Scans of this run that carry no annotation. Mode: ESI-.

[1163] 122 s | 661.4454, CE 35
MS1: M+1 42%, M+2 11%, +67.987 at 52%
ProductMz;Relative
132.1664;2
175.0695;2
221.0781;2
229.2436;2
271.2265;2
299.2575;4
300.2609;2
319.2295;2
339.1746;4
339.1980;100
444.8605;2
467.3225;2
483.2964;3
615.3934;4
661.4457;16

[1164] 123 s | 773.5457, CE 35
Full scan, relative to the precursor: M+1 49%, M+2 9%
ProductMz;Relative
158.9740;1
299.2569;8
339.1974;1
367.2438;3
457.2481;1
463.0967;1
473.2798;100
474.2827;2
621.5031;2

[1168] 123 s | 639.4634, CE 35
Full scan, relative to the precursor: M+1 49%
ProductMz;Relative
112.9848;6
114.8804;1
123.9743;1
183.0110;5
215.9476;1
248.9589;2
297.8323;1
299.2574;7
300.2605;2
305.2139;6
306.2168;2
319.2289;3
339.1981;100
339.2224;2
363.3712;1
367.2451;4
409.2013;1
434.2938;1
560.8420;1

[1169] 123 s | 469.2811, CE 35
ProductMz;Relative
96.9596;10
112.9849;14
160.1659;6
315.0608;9
327.0072;6
333.0720;20
339.1978;11
383.1252;6
403.8508;6
423.1210;24
452.4140;8
469.2819;100

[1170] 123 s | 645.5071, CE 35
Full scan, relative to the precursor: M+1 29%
ProductMz;Relative
105.0010;57
111.8661;17
189.0893;17
208.2342;19
223.8859;18
228.1890;17
243.1681;16
276.2221;16
295.2264;47
299.2577;100
300.2610;15
305.2137;25
313.2371;16
339.1984;43
345.2417;46
347.2568;21
599.3621;52
645.5037;25

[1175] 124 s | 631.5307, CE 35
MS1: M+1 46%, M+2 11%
ProductMz;Relative
299.2575;100

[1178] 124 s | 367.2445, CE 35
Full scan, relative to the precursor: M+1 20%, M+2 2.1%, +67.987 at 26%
ProductMz;Relative
141.1276;1
253.2525;1
281.2471;2
299.2574;100
319.2238;3
321.2398;3
367.2445;27

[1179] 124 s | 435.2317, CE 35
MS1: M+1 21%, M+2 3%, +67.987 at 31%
ProductMz;Relative
96.9596;1
96.9691;1
112.9849;35
130.1064;1
158.1727;1
225.0058;1
281.2468;2
282.9928;1
288.7561;1
299.0242;3
299.2575;100
319.2238;5
321.2391;4
357.1785;1
367.2447;83

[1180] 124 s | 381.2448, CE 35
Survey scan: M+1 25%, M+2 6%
ProductMz;Relative
82.0979;1
96.9594;7
120.1496;2
239.0735;3
253.0890;6
257.8540;2
267.1041;4
297.2415;6
301.7613;1
343.2647;2
381.2446;100

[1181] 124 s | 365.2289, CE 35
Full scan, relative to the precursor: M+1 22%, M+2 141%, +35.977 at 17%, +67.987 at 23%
ProductMz;Relative
262.2253;6
297.2418;100
319.2265;29
347.8538;8
365.2291;27

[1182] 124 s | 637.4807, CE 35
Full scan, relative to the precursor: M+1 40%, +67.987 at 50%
ProductMz;Relative
100.9784;1
144.0986;2
281.2471;3
299.2574;100
305.2138;31
319.1246;2
322.2937;1
336.2520;3
339.1982;4
401.4183;1
627.8299;2
637.4797;22

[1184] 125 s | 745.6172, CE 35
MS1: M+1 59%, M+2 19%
ProductMz;Relative
281.2463;1
299.2570;100
339.1988;1

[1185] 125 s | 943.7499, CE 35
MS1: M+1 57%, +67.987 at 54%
ProductMz;Relative
108.8864;3
165.9544;4
208.0430;5
299.2572;95
319.2255;7
321.2389;9
621.4486;3
621.5046;100

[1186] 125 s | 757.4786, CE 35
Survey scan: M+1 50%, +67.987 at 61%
ProductMz;Relative
90.0691;8
134.0159;13
158.9351;14
195.9639;18
225.8054;17
230.8584;16
299.2573;100
300.2609;90
315.3185;18
344.1194;15
367.2447;79
368.2477;66
457.1552;21
457.3915;16
516.1718;18
622.5052;39

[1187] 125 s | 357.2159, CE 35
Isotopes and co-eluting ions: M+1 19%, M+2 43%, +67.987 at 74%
ProductMz;Relative
61.9838;7
129.1260;8
293.9895;7
299.2574;45
314.3543;7
357.2159;100

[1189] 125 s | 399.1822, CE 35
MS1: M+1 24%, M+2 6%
ProductMz;Relative
84.9381;4
99.9250;8
100.9328;13
112.0576;2
115.9199;5
116.9277;42
143.9111;2
147.1172;3
164.9187;3
189.0292;2
282.0546;5
363.1612;3
381.1720;24
395.1508;6
399.1824;100

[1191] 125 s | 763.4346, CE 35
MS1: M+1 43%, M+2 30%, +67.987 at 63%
ProductMz;Relative
110.0539;8
177.8066;9
299.2574;64
305.2121;11
319.2230;12
321.2086;12
334.2142;9
357.2143;11
441.1879;39
461.1550;25
463.1703;28
471.3658;11
518.0080;9
626.6210;11
627.5190;45
717.5709;17
763.4359;100

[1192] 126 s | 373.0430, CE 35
ProductMz;Relative
66.8813;10
79.9567;16
158.1498;9
163.8856;10
165.0923;8
166.9145;8
224.1822;9
225.0070;13
230.1834;8
233.7583;11
299.2568;14
305.2137;100
355.6612;9
357.0117;26
373.0441;13

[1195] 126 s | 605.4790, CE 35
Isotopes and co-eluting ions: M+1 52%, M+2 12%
ProductMz;Relative
78.9859;1
79.9566;5
100.9327;4
151.0685;2
158.9745;4
196.1125;1
197.0041;2
207.7784;1
227.2439;2
299.2573;2
305.2138;100
312.0030;1
438.0426;1
493.7611;2

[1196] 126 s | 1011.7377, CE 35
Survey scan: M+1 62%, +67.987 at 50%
ProductMz;Relative
107.0445;4
149.0021;5
190.9485;8
196.9484;7
276.7751;6
299.2574;100
301.2921;7
305.2675;7
321.2400;9
324.9129;7
346.8530;7
367.2444;36
604.5687;8
606.5287;7
621.5051;47
754.0250;9
813.9841;9
831.5991;7
950.3536;8
985.8998;8

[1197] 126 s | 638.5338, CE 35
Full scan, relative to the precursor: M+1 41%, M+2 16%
ProductMz;Relative
86.9974;2
225.9005;2
233.9826;2
282.9207;2
294.2772;2
299.2574;35
300.2607;28
305.2136;5
306.2166;4
338.2443;3
338.2681;100
338.2922;3

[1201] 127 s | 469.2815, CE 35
ProductMz;Relative
81.0344;8
96.9595;9
112.9851;12
144.1142;8
333.0709;32
346.2964;8
357.8470;7
423.1217;20
469.2817;100

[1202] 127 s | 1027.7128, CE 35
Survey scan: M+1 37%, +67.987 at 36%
ProductMz;Relative
114.1536;11
128.0995;13
137.8532;16
203.1440;17
208.0294;19
285.2966;20
299.2572;100
304.8074;21
367.2433;25
621.5052;79
683.1254;22

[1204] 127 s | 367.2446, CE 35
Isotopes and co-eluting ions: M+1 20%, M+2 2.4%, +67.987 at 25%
ProductMz;Relative
141.1275;1
253.2522;1
281.2469;2
299.2574;100
319.2238;3
321.2393;4
367.2446;30

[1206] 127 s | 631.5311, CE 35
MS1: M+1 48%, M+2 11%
ProductMz;Relative
299.2574;100

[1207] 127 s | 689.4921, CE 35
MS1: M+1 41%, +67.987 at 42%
ProductMz;Relative
129.9044;1
173.1720;1
231.0160;1
299.2569;100
299.2856;2
319.2233;3
321.2388;4
367.2439;57
369.0502;1
510.0830;1
562.1469;1
621.5027;33
643.3870;2

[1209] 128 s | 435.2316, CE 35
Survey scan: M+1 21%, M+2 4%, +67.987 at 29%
ProductMz;Relative
76.9454;1
96.9593;1
112.9847;33
165.0398;1
167.0365;1
253.2526;2
297.2419;1
299.0251;3
299.2574;100
319.2237;5
321.2394;7
367.2448;68
368.2975;1

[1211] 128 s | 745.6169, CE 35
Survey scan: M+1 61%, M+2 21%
ProductMz;Relative
299.2570;100

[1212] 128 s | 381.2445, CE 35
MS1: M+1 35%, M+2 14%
ProductMz;Relative
68.0275;4
136.9575;4
145.0976;13
153.9492;5
213.2447;4
239.0735;8
253.0888;5
381.2450;100

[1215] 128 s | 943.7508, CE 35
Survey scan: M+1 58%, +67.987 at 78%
ProductMz;Relative
137.1653;7
188.0767;7
195.0996;9
216.2145;8
259.0325;10
295.0951;9
299.2573;100
321.2385;12
389.1953;9
396.2262;9
621.5048;91
698.4985;10
836.2273;10

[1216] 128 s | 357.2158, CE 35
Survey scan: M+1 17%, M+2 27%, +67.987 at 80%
ProductMz;Relative
135.0687;13
211.0174;12
299.2575;82
314.8610;12
357.2158;100

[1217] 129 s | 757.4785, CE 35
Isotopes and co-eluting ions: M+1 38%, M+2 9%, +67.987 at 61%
ProductMz;Relative
183.8013;18
199.1616;21
299.2574;96
300.2605;100
367.2449;60
368.2476;47
447.6733;25
622.5076;53

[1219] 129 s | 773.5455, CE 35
ProductMz;Relative
100.9328;7
110.1442;2
115.9197;3
158.9742;10
180.0996;3
229.0367;3
237.8361;3
299.2568;25
367.2440;14
385.9660;3
406.3649;3
425.2953;4
463.2847;5
473.2797;100
491.4437;3
595.3844;8
615.7777;4
621.5038;8
727.4830;6

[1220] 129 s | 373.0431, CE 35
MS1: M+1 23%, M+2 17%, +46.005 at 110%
ProductMz;Relative
91.0216;15
208.9636;20
208.9745;25
225.0063;71
277.8770;19
288.0568;23
299.2574;39
305.2136;37
357.0123;100
358.9916;31
373.0448;18

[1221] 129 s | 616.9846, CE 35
ProductMz;Relative
84.9900;48
165.8123;6
322.1781;8
343.2494;8
375.2379;15
387.4455;7
405.2025;7
462.2860;8
480.2948;100
481.2975;26
570.3450;27
571.3461;18

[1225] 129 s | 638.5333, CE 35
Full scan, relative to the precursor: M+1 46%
ProductMz;Relative
105.1137;2
158.8088;2
189.0519;2
299.2573;12
300.2612;8
338.2682;100
486.2209;2
499.7851;2
571.4134;3

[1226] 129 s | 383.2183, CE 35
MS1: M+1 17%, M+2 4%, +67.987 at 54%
ProductMz;Relative
64.0387;5
66.0256;6
69.9816;5
74.0241;48
88.9572;6
291.2803;5
300.2608;52
338.2681;100
353.2100;5

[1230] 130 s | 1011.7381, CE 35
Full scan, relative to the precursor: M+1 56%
ProductMz;Relative
99.8603;38
128.1614;48
132.0178;51
133.0856;42
146.1204;57
210.9218;57
240.1807;61
299.2582;100
357.9122;59
380.6608;71
431.9249;60
458.0701;67
637.0937;62

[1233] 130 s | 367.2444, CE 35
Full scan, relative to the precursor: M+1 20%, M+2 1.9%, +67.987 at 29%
ProductMz;Relative
63.0203;2
127.0082;3
156.9975;4
174.9547;3
181.0336;5
183.0491;7
199.0443;7
213.0249;3
224.0756;19
238.0908;3
268.0657;7
282.0447;3
296.0964;22
299.2568;5
300.2606;100
322.2434;4
324.0912;38

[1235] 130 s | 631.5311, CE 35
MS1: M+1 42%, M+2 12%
ProductMz;Relative
299.2574;100

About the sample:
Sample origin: Homo sapiens
MS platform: Obitrap ID-X Tribrid
Study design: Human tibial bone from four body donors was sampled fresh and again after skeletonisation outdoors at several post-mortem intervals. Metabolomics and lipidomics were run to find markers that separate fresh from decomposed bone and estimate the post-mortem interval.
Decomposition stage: Fresh
Time: 2-10 days (fresh, pre-placement)
Method: HILIC, negative ESI, metabolomics
Clinical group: deceased body donor
Material: tibial bone
Data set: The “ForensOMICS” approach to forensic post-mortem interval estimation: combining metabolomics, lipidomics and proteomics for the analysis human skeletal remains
